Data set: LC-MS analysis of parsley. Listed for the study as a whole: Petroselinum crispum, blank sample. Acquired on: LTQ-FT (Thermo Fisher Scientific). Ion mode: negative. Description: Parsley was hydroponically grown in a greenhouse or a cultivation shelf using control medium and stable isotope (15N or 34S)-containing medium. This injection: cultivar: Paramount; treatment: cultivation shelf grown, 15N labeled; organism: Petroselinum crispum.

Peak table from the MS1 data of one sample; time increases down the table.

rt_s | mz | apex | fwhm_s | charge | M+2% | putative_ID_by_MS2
2647 | 569.2453 | 1.4e5 | 14 | 1 | - |
2649 | 675.1768 | 3.7e6 | 21 | 1 | 5 |
2649 | 453.1978 | 1.3e5 | 14 | 1 | - |
2651 | 419.1923 | 1.4e5 | 23 | - | - |
2657 | 533.1876 | 1.5e5 | 15 | 1 | - |
2660 | 463.1822 | 3.1e5 | 14 | 1 | - |
2664 | 679.1465 | 1.3e5 | 18 | 1 | 9 |
2667 | 503.2499 | 1.7e5 | 13 | 1 | - |
2669 | 549.2549 | 1.2e6 | 13 | 1 | 3 |
2671 | 785.1928 | 6.6e5 | 16 | 1 | 9 |
2671 | 503.1771 | 2.1e5 | 16 | 1 | 3 |
2671 | 815.2035 | 1.6e5 | 13 | 1 | - | C38H39O20-
2675 | 509.2240 | 1.8e5 | 28 | 1 | - |
2677 | 811.1932 | 2.3e5 | 16 | 1 | 9 |
2679 | 441.1974 | 1.2e6 | 12 | 1 | 2 |
2679 | 395.1921 | 4.3e5 | 12 | 1 | - |
2683 | 827.3550 | 2.1e5 | 10 | 1 | 10 |
2685 | 807.2933 | 2.2e5 | 10 | 1 | - |
2687 | 433.1717 | 2.7e5 | 17 | 1 | - |
2687 | 863.3188 | 1.8e5 | 13 | 1 | 11 |
2687 | 387.1661 | 1.6e5 | 19 | 1 | - |
2687 | 547.1673 | 1.4e5 | 14 | 1 | - |
2691 | 843.2557 | 2.4e6 | 13 | 1 | 9 |
2691 | 913.2626 | 1.4e5 | 11 | 1 | 9 |
2694 | 823.1933 | 8.4e6 | 13 | 1 | 9 |
2694 | 411.0932 | 2.9e6 | 19 | - | - |
2694 | 367.1035 | 1.4e6 | 26 | 1 | - |
2696 | 901.2985 | 1.6e6 | 13 | 1 | 9 |
2698 | 881.2056 | 1.4e5 | 26 | - | - |
2700 | 881.2352 | 1.8e7 | 24 | 1 | 12 |
2700 | 1045.3433 | 1.2e5 | 15 | 1 | - |
2702 | 469.1349 | 1.2e7 | 24 | - | - |
2702 | 1285.3533 | 1.5e5 | 15 | 1 | 23 |
2702 | 633.2410 | 1.2e5 | 17 | 1 | - |
2704 | 939.2770 | 2.1e7 | 20 | 1 | 13 |
2704 | 1103.3857 | 2.1e5 | 15 | 1 | 21 |
2706 | 939.2437 | 1.8e5 | 20 | 1 | 23 |
2711 | 1135.2827 | 3.1e5 | 13 | 1 | 20 |
2711 | 1077.2390 | 1.4e5 | 13 | 1 | 13 |
2711 | 887.3205 | 1.3e5 | 17 | 1 | - |
2713 | 665.1368 | 3.5e5 | 11 | 1 | - |
2713 | 1137.4017 | 1.5e5 | 11 | 1 | - |
2715 | 433.1718 | 1.7e5 | 13 | 1 | - |
2717 | 1033.2823 | 2.7e6 | 9 | 1 | 13 |
2717 | 975.2424 | 1.1e6 | 13 | 1 | 11 |
2717 | 667.2554 | 1.6e5 | 13 | 1 | - |
2720 | 798.2129 | 2.1e5 | 9 | 2 | - |
2720 | 1080.2869 | 1.9e5 | 7 | 2 | - |
2720 | 1051.2671 | 1.7e5 | 13 | 2 | - |
2722 | 995.3046 | 7.9e5 | 13 | 1 | 15 |
2726 | 846.2186 | 5.8e5 | 33 | - | - |
2726 | 899.2832 | 3.6e5 | 15 | 1 | - |
2726 | 697.1615 | 3.5e5 | 29 | 1 | 8 |
2726 | 769.1905 | 1.8e5 | 20 | 2 | - |
2726 | 981.3271 | 1.3e5 | 20 | 1 | 21 |
2726 | 565.1466 | 1.2e5 | 36 | 1 | - |
2729 | 1169.3324 | 2.3e5 | 15 | 1 | 25 |
2731 | 1127.2849 | 4.1e6 | 27 | 1 | 14 |
2731 | 1173.2899 | 2.6e6 | 18 | 1 | 19 |
2733 | 626.1357 | 4.7e5 | 20 | 1 | 8 |
2733 | 859.2300 | 2.7e5 | 18 | 1 | 10 |
2733 | 599.1174 | 1.5e5 | 20 | 1 | 35 |
2735 | 979.3111 | 2.5e5 | 21 | 1 | - |
2735 | 1017.3465 | 1.8e5 | 13 | 1 | 15 |
2735 | 1029.3469 | 1.5e5 | 13 | 1 | 20 |
2739 | 1127.7886 | 1.2e6 | 33 | 1 | - |
2739 | 1409.3642 | 3.9e5 | 22 | 2 | - |
2739 | 846.7202 | 2.7e5 | 29 | - | - |
2739 | 868.2170 | 2.1e5 | 33 | 2 | - |
2742 | 845.2149 | 1.7e6 | 31 | 2 | - |
2744 | 609.1450 | 5.8e6 | 42 | 1 | 4 |
2744 | 563.1400 | 4.3e6 | 40 | 1 | - | C26H27O14-
2746 | 991.2729 | 1.8e6 | 23 | 1 | 14 |
2750 | 855.2572 | 2.5e5 | 14 | 1 | 13 |
2750 | 383.1347 | 2.1e5 | 18 | 1 | - |
2750 | 429.1403 | 1.8e5 | 18 | 1 | - |
2754 | 597.1826 | 2.0e5 | 14 | 1 | 7 |
2756 | 871.1942 | 1.7e5 | 14 | 1 | 11 |
2756 | 655.2454 | 1.5e5 | 16 | 1 | 7 |
2758 | 1033.2849 | 1.6e5 | 16 | 1 | 19 |
2762 | 697.2652 | 2.7e5 | 21 | 1 | 8 |
2762 | 469.1352 | 2.4e5 | 26 | 1 | - |
2766 | 1203.3067 | 2.3e5 | 20 | 1 | 22 |
2768 | 1157.3024 | 2.9e5 | 20 | 1 | 21 |
2768 | 1063.2962 | 2.0e5 | 14 | 1 | 14 |
2768 | 929.2941 | 1.6e5 | 14 | 1 | 16 |
2771 | 1233.3151 | 1.6e6 | 12 | 1 | 20 |
2771 | 1187.3129 | 4.3e5 | 14 | 1 | 22 |
2773 | 963.2788 | 1.6e5 | 16 | 1 | 16 |
2783 | 843.4241 | 1.7e5 | 16 | 1 | 9 |
2792 | 919.1983 | 1.2e5 | 17 | 1 | 14 |
2794 | 593.1504 | 4.2e6 | 23 | 1 | 3 |
2794 | 1233.3117 | 3.1e6 | 17 | 1 | 19 |
2794 | 1187.3115 | 2.6e6 | 21 | 1 | 22 |
2794 | 656.1464 | 1.3e5 | 17 | 1 | - |
2796 | 639.1553 | 3.6e6 | 25 | 1 | 4 |
2796 | 727.1723 | 2.5e5 | 19 | 1 | 7 |
2802 | 419.1923 | 2.0e5 | 16 | 1 | - |
2804 | 465.1978 | 7.4e5 | 14 | 1 | 2 |
2804 | 595.1663 | 2.5e5 | 14 | 1 | 5 |
2804 | 1051.3692 | 1.8e5 | 14 | 1 | 13 |
2804 | 613.2138 | 1.5e5 | 24 | 1 | 7 |
2814 | 1243.3025 | 4.0e5 | 16 | 1 | 24 |
2820 | 649.1397 | 4.7e6 | 17 | 1 | 4 |
2820 | 605.1510 | 9.2e5 | 17 | 1 | 4 |
2820 | 1299.2921 | 3.2e5 | 12 | 1 | 24 |
2823 | 591.2658 | 1.5e5 | 15 | 1 | - |
2829 | 609.1460 | 2.6e5 | 48 | 1 | 5 |
2831 | 563.1407 | 1.9e5 | 50 | 1 | - | C26H27O14-
2837 | 417.1766 | 1.7e5 | 16 | 1 | - |
2841 | 847.2672 | 1.7e5 | 11 | 1 | 7 |
2843 | 431.0981 | 1.1e6 | 15 | 1 | 1 |
2843 | 863.2041 | 3.2e5 | 11 | 1 | 9 |
2845 | 491.2133 | 2.4e5 | 15 | 1 | - |
2846 | 735.2138 | 2.6e5 | 13 | 1 | 8 |
2848 | 899.3201 | 3.5e5 | 11 | 1 | 13 |
2850 | 681.2703 | 5.7e5 | 16 | 1 | 7 |
2850 | 1081.2485 | 1.6e5 | 20 | 1 | 20 |
2850 | 913.4303 | 1.3e5 | 12 | 1 | 16 |
2852 | 1031.3634 | 1.2e5 | 13 | 1 | 18 |
2854 | 467.2130 | 4.5e6 | 13 | 1 | 1 |
2854 | 935.4334 | 3.6e6 | 11 | 1 | 11 |
2854 | 1149.4942 | 3.0e5 | 11 | 1 | 20 |
2857 | 1117.3620 | 2.9e6 | 14 | 1 | 21 |
2857 | 607.1668 | 1.8e5 | 15 | 1 | - |
2859 | 651.1554 | 3.2e6 | 16 | 1 | 5 |
2862 | 605.1509 | 3.4e6 | 52 | 1 | - |
2862 | 719.1827 | 2.1e5 | 15 | 1 | - |
2862 | 883.2523 | 1.6e5 | 12 | 2 | - |
2862 | 1208.3289 | 1.3e5 | 12 | 2 | - |
2867 | 975.7205 | 5.9e5 | 40 | - | - |
2873 | 964.8346 | 1.2e5 | 98 | - | - |
2875 | 1299.2888 | 1.0e7 | 21 | 1 | 25 |
2875 | 1299.7922 | 8.0e5 | 38 | 1 | - |
2875 | 607.1573 | 1.3e5 | 40 | 1 | - |
2875 | 750.2099 | 1.2e5 | 56 | - | - |
2877 | 562.9544 | 1.3e5 | 94 | - | - |
2877 | 843.1054 | 1.2e5 | 100 | - | - |
2888 | 976.2225 | 2.0e5 | 43 | - | - |
2890 | 974.2148 | 2.8e6 | 40 | 2 | - |
2893 | 649.1395 | 1.5e7 | 45 | 1 | - |
2897 | 1065.3110 | 3.2e5 | 18 | 1 | - |
2902 | 989.2220 | 7.1e5 | 11 | 2 | - |
2902 | 1314.2972 | 2.4e5 | 11 | 2 | - |
2906 | 1329.3011 | 2.6e6 | 13 | 1 | 27 |
2906 | 597.2112 | 3.3e5 | 19 | 1 | - |
2906 | 1329.8051 | 2.7e5 | 13 | 1 | - |
2906 | 1105.3430 | 1.6e5 | 20 | 1 | 22 |
2908 | 1004.2277 | 4.2e5 | 15 | 2 | - |
2908 | 1344.3091 | 1.6e5 | 13 | 2 | - |
2908 | 1277.3734 | 1.6e5 | 17 | 1 | 29 |
2910 | 1359.3094 | 4.1e6 | 25 | 1 | 26 |
2913 | 635.1616 | 1.4e6 | 52 | - | - |
2913 | 1135.3541 | 2.9e5 | 17 | 1 | 24 |
2913 | 1141.2714 | 1.5e5 | 15 | 1 | 22 |
2917 | 883.3245 | 3.1e5 | 13 | 1 | 11 |
2917 | 491.2134 | 1.2e5 | 15 | - | - |
2919 | 1077.2760 | 4.1e5 | 13 | 1 | 18 |
2919 | 873.3399 | 1.9e5 | 15 | 1 | - |
2919 | 1025.3440 | 1.3e5 | 13 | 1 | - |
2921 | 681.1656 | 4.5e5 | 17 | 1 | 7 |
2923 | 427.1246 | 2.5e5 | 20 | - | - |
2925 | 383.1346 | 1.6e6 | 22 | 1 | 2 |
2925 | 429.1403 | 1.4e5 | 24 | 1 | - |
2927 | 855.2551 | 5.7e6 | 16 | 1 | 9 |
2927 | 1107.2810 | 4.2e6 | 24 | 1 | 16 |
2933 | 1019.2326 | 1.8e5 | 35 | 2 | - |
2935 | 679.1500 | 1.1e7 | 46 | 1 | 5 |
2935 | 636.1654 | 3.8e5 | 52 | 1 | 5 |
2935 | 1020.2354 | 1.3e5 | 20 | - | - |
2939 | 1109.4037 | 1.1e6 | 15 | 1 | 19 |
2940 | 1361.4298 | 4.3e5 | 15 | 1 | 31 |
2943 | 681.2689 | 6.3e6 | 14 | 1 | 5 |
2943 | 680.2729 | 4.4e5 | 15 | - | - |
2945 | 1363.5505 | 1.2e5 | 12 | 1 | 33 |
2948 | 641.2007 | 1.6e5 | 20 | 1 | 6 |
2952 | 1415.3028 | 2.3e5 | 8 | 1 | 38 |
2954 | 491.2134 | 2.9e5 | 14 | 1 | - |
2959 | 511.1458 | 3.2e5 | 22 | 1 | 4 |
2960 | 679.2549 | 2.2e5 | 16 | 1 | - |
2962 | 735.1399 | 6.6e6 | 18 | 1 | 6 |
2962 | 647.1613 | 5.8e5 | 18 | 1 | 5 |
2968 | 605.1515 | 2.3e5 | 55 | - | - |
2970 | 649.1402 | 9.2e5 | 55 | 1 | - |
2972 | 709.1984 | 2.3e5 | 16 | 1 | 7 |
2974 | 663.1926 | 2.5e5 | 14 | 1 | 5 |
2977 | 493.2287 | 1.2e6 | 16 | 1 | 2 |
2977 | 821.2141 | 4.3e5 | 16 | 1 | 10 |
2977 | 447.2236 | 1.9e5 | 16 | 1 | - |
2977 | 1097.3738 | 1.2e5 | 16 | 1 | 22 |
2979 | 467.2134 | 2.7e5 | 16 | 1 | - |
2990 | 691.1510 | 1.6e5 | 20 | 1 | - |
2994 | 613.2500 | 2.0e5 | 13 | 1 | - |
3001 | 939.3153 | 1.3e5 | 11 | 1 | 10 |
3005 | 473.1088 | 1.0e6 | 18 | 1 | - |
3005 | 269.0455 | 3.8e5 | 18 | 1 | - |
3005 | 1253.2517 | 1.6e5 | 20 | 1 | 25 |
3007 | 1035.2027 | 4.5e6 | 14 | 1 | 15 |
3007 | 517.0985 | 1.4e6 | 20 | - | - |
3007 | 563.1043 | 4.5e5 | 20 | 1 | 4 |
